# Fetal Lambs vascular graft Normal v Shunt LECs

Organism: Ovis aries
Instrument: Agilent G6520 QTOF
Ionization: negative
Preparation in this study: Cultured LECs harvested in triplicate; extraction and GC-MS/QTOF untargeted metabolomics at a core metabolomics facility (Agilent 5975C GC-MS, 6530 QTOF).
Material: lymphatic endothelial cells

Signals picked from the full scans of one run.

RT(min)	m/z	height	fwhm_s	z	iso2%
32.30	231.015	7.7e2	8	-	-
32.30	208.962	7.3e2	13	-	-
32.32	181.015	6.2e2	9	-	-
32.34	474.898	2.2e3	9	-	-
32.34	174.979	1.1e3	7	-	-
32.34	311.209	9.4e2	14	-	-
32.34	414.928	6.7e2	6	-	-
32.34	115.058	5.5e2	5	-	-
32.34	269.281	5.0e2	11	-	-
32.34	350.901	4.9e2	18	-	-
32.34	142.071	4.2e2	7	-	-
32.35	176.067	2.1e3	12	-	-
32.35	258.953	1.6e3	12	-	-
32.35	193.082	6.6e2	9	-	-
32.35	473.899	6.5e2	12	-	-
32.35	172.165	5.5e2	5	-	-
32.37	241.246	1.1e3	12	-	-
32.37	131.009	7.9e2	10	-	-
32.37	386.871	4.1e2	10	-	-
32.39	135.989	1.3e3	10	-	-
32.39	235.210	1.2e3	12	-	-
32.40	121.048	1.2e3	14	-	-
32.40	158.150	1.1e3	13	-	-
32.40	174.983	1.0e3	10	-	-
32.42	395.022	4.9e2	17	-	-
32.44	335.950	6.0e2	11	-	-
32.45	130.104	5.5e2	7	-	-
32.45	129.070	5.0e2	7	-	-
32.49	138.959	8.0e2	21	-	-
32.52	121.044	1.1e3	9	-	-
32.52	198.981	5.0e2	17	-	-
32.54	177.068	9.8e2	14	-	-
32.57	59.020	6.7e2	8	-	-
32.59	129.112	1.9e3	15	-	-
32.59	284.311	9.5e2	8	-	-
32.59	233.959	5.4e2	8	-	-
32.60	181.007	6.7e2	11	-	-
32.62	115.096	1.5e3	8	-	-
32.62	116.090	1.2e3	22	-	-
32.62	210.958	4.2e2	9	-	-
32.69	456.885	1.1e3	8	-	-
32.72	115.084	1.3e3	8	-	-
32.75	59.023	5.1e2	13	-	-
32.77	475.866	7.3e2	8	-	-
32.77	115.049	4.3e2	8	-	-
32.85	59.019	6.5e2	13	-	-
32.92	116.978	1.1e3	8	-	-
32.92	172.162	4.0e2	10	-	-
32.94	135.987	1.5e3	7	-	-
32.94	208.956	9.1e2	6	-	-
32.94	397.902	8.4e2	6	-	-
32.94	144.083	6.6e2	12	-	-
32.94	209.092	4.1e2	5	-	-
32.94	795.028	4.1e2	8	-	-
32.95	456.873	7.8e2	5	-	-
32.95	233.948	6.8e2	10	-	-
32.95	138.957	6.6e2	7	-	-
32.95	181.008	5.6e2	5	-	-
32.97	115.054	6.1e2	21	-	-
32.97	370.898	5.3e2	10	-	-
32.97	980.105	5.1e2	4	-	-
32.99	122.982	1.0e3	25	-	-
32.99	98.965	7.4e2	24	-	-
32.99	281.014	6.4e2	8	-	-
32.99	354.889	4.6e2	5	-	-
32.99	293.925	4.6e2	8	-	-
33.00	176.065	2.0e3	7	-	-
33.00	173.979	1.2e3	21	-	-
33.00	174.977	1.1e3	12	-	-
33.00	534.863	1.0e3	6	-	-
33.00	286.946	9.1e2	12	-	-
33.00	152.052	8.8e2	6	-	-
33.00	311.203	8.0e2	5	-	-
33.00	234.950	5.6e2	11	-	-
33.02	208.094	1.3e3	11	-	-
33.02	235.207	1.1e3	7	-	-
33.02	293.213	9.4e2	21	-	-
33.02	412.861	4.6e2	10	-	-
33.04	136.955	1.6e3	21	-	-
33.04	231.015	7.6e2	9	-	-
33.05	130.108	6.0e2	12	-	-
33.07	158.147	8.8e2	18	-	-
33.07	156.967	5.2e2	7	-	-
33.09	188.960	4.2e2	15	-	-
33.09	129.070	4.1e2	8	-	-
33.10	227.228	1.8e3	10	-	-
33.10	474.895	1.8e3	18	-	-
33.10	121.046	1.1e3	17	-	-
33.10	116.975	1.1e3	11	-	-
33.10	247.091	8.9e2	7	-	-
33.10	398.906	5.6e2	13	-	-
33.10	370.909	4.9e2	10	-	-
33.12	233.076	1.4e3	11	-	-
33.12	116.088	1.2e3	21	-	-
33.12	59.023	5.1e2	21	-	-
33.12	209.090	4.8e2	7	-	-
33.12	895.034	4.5e2	8	-	-
33.12	476.886	4.4e2	8	-	-
33.15	284.302	8.9e2	9	-	-
33.15	155.967	7.9e2	8	-	-
33.15	198.978	7.5e2	9	-	-
33.15	281.017	6.5e2	9	-	-
33.15	185.176	6.1e2	21	-	-
33.17	135.989	1.3e3	9	-	-
33.17	193.078	1.0e3	9	-	-
33.17	311.205	9.2e2	5	-	-
33.17	152.057	5.8e2	8	-	-
33.17	234.954	5.2e2	6	-	-
33.17	176.949	5.0e2	8	-	-
33.19	130.105	4.5e2	9	-	-
33.20	352.900	9.2e2	11	-	-
33.20	397.909	8.0e2	16	-	-
33.20	257.950	4.6e2	8	-	-
33.24	131.008	8.2e2	21	-	-
33.24	475.895	6.0e2	6	-	-
33.24	210.955	4.2e2	9	-	-
33.25	231.011	8.0e2	7	-	-
33.27	115.083	2.0e3	10	-	-
33.27	129.100	1.9e3	10	-	-
33.27	188.949	4.8e2	10	-	-
33.29	256.248	1.5e3	10	-	-
33.29	474.861	1.5e3	10	-	-
33.29	121.037	1.4e3	10	-	-
33.34	258.933	1.4e3	10	-	-
33.34	59.019	7.5e2	10	-	-
33.34	122.975	7.4e2	10	-	-
33.35	234.934	6.0e2	7	-	-
33.40	136.955	1.7e3	7	-	-
33.50	59.023	5.1e2	24	-	-
33.59	116.087	1.2e3	7	-	-
33.60	135.989	1.4e3	12	-	-
33.62	234.950	7.5e2	14	-	-
33.64	138.955	4.7e2	15	-	-
33.65	292.928	1.6e3	9	-	-
33.65	121.048	1.2e3	12	-	-
33.65	231.018	7.6e2	10	-	-
33.65	181.018	6.9e2	9	-	-
33.65	98.965	5.5e2	14	-	-
33.67	177.062	1.2e3	15	-	-
33.69	476.904	5.1e2	10	-	-
33.70	199.195	1.7e3	14	-	-
33.70	152.055	8.4e2	10	-	-
33.70	310.940	7.0e2	11	-	-
33.72	129.111	1.9e3	6	-	-
33.72	136.956	1.5e3	16	-	-
33.72	116.977	1.5e3	20	-	-
33.72	233.075	1.4e3	8	-	-
33.72	476.896	4.4e2	8	-	-
33.72	390.861	4.1e2	7	-	-
33.74	115.090	1.6e3	19	-	-
33.74	172.164	8.6e2	5	-	-
33.74	141.032	6.2e2	16	-	-
33.74	115.053	5.3e2	16	-	-
33.74	196.926	5.2e2	11	-	-
33.74	281.011	5.1e2	9	-	-
33.77	285.131	1.1e3	8	-	-
33.77	138.039	9.8e2	9	-	-
33.77	158.147	9.0e2	14	-	-
33.77	155.967	8.1e2	13	-	-
33.79	116.090	1.6e3	11	-	-
33.80	144.081	4.6e2	7	-	-
33.89	136.944	1.7e3	7	-	-
33.89	115.084	1.7e3	7	-	-
33.89	213.195	6.8e2	7	-	-
33.89	155.958	6.5e2	11	-	-
33.89	293.197	6.4e2	9	-	-
33.89	98.959	5.4e2	11	-	-
33.89	475.866	5.0e2	5	-	-
33.92	119.026	9.9e2	7	-	-
33.92	59.019	6.8e2	11	-	-
33.92	281.003	6.2e2	9	-	-
33.92	131.002	5.5e2	8	-	-
33.99	119.036	1.3e3	106	-	-
34.10	59.020	6.0e2	14	-	-
34.12	129.108	2.0e3	9	-	-
34.12	131.010	9.4e2	9	-	-
34.14	116.978	1.2e3	9	-	-
34.14	266.184	5.4e2	7	-	-
34.17	152.055	9.5e2	9	-	-
34.20	176.944	4.6e2	11	-	-
34.25	136.950	1.8e3	11	-	-
34.27	116.974	1.4e3	11	-	-
34.27	269.269	5.9e2	8	-	-
34.29	121.041	1.2e3	15	-	-
34.30	193.074	6.7e2	9	-	-
34.32	141.034	5.4e2	7	-	-
34.35	144.086	5.3e2	11	-	-
34.35	414.908	4.7e2	14	-	-
34.39	116.979	1.3e3	12	-	-
34.40	138.035	1.2e3	9	-	-
34.40	370.898	4.2e2	10	-	-
34.42	122.982	1.2e3	28	-	-
34.42	115.057	6.5e2	12	-	-
34.42	310.940	5.7e2	8	-	-
34.45	121.047	1.1e3	14	-	-
34.47	293.217	5.3e2	6	-	-
34.49	116.088	1.3e3	7	-	-
34.49	141.032	6.1e2	12	-	-
34.52	135.989	1.2e3	15	-	-
34.52	98.962	6.3e2	11	-	-
34.55	208.082	1.2e3	9	-	-
34.55	193.064	9.4e2	11	-	-
34.57	130.103	5.6e2	10	-	-
34.59	177.060	1.0e3	6	-	-
34.59	138.953	5.5e2	4	-	-
34.59	59.024	4.8e2	21	-	-
34.60	241.232	9.8e2	9	-	-
34.62	895.019	4.5e2	6	-	-
34.65	131.011	7.8e2	22	-	-
34.69	136.944	1.6e3	11	-	-
34.69	115.047	6.6e2	11	-	-
34.69	325.199	5.4e2	7	-	-
34.70	188.948	5.8e2	8	-	-
34.77	130.108	4.9e2	6	-	-
34.85	208.082	1.1e3	8	-	-
34.89	227.212	1.7e3	4	-	-
34.89	121.036	1.1e3	4	-	-
34.89	59.020	6.3e2	8	-	-
34.89	138.949	5.7e2	8	-	-
34.90	256.249	1.4e3	4	-	-
